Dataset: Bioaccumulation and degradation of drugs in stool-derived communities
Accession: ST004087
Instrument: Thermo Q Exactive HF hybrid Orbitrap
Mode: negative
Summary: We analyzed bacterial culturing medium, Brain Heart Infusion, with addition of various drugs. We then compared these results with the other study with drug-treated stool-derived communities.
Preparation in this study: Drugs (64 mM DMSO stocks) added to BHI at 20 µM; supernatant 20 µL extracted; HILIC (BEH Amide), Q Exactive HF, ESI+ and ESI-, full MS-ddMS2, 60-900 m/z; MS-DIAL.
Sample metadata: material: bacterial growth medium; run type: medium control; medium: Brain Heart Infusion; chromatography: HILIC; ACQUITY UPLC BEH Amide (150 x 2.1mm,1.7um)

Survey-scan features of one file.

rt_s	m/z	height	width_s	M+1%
34	296.970	4.0e5	4	-
34	162.838	3.2e5	3	-
34	313.093	2.6e5	2	-
34	519.028	1.7e5	3	-
34	478.013	1.5e5	2	-
34	187.108	1.4e5	2	-
34	189.931	1.2e5	6	-
34	274.280	9.7e4	2	-
34	68.253	3.6e5	6	-
34	68.251	3.5e5	6	-
34	200.056	2.8e5	2	-
34	423.203	2.3e5	3	-
34	114.019	1.8e5	8	-
34	418.938	1.4e5	3	-
35	219.051	1.2e6	2	-
35	140.035	1.3e5	2	-
35	253.884	1.0e5	2	-
35	212.081	1.7e5	6	-
35	84.990	1.3e5	14	-
36	275.013	6.1e5	6	-
36	325.077	4.6e5	5	-
36	401.077	3.5e5	2	-
36	485.099	2.1e5	3	-
36	228.944	1.4e5	2	-
36	324.969	1.2e5	4	-
36	335.034	1.0e5	5	-
36	73.029	1.2e6	2	-
36	202.964	9.9e5	2	-
36	223.046	8.2e5	4	-
36	198.113	7.3e5	6	-
36	259.082	6.9e5	5	-
36	185.045	4.6e5	3	-
36	133.050	4.3e5	3	-
36	457.104	3.9e5	3	-
36	344.937	3.5e5	4	-
36	101.024	2.9e5	18	-
36	291.033	2.9e5	3	-
36	185.962	2.2e5	2	-
36	316.123	2.1e5	4	-
36	84.008	2.0e5	6	-
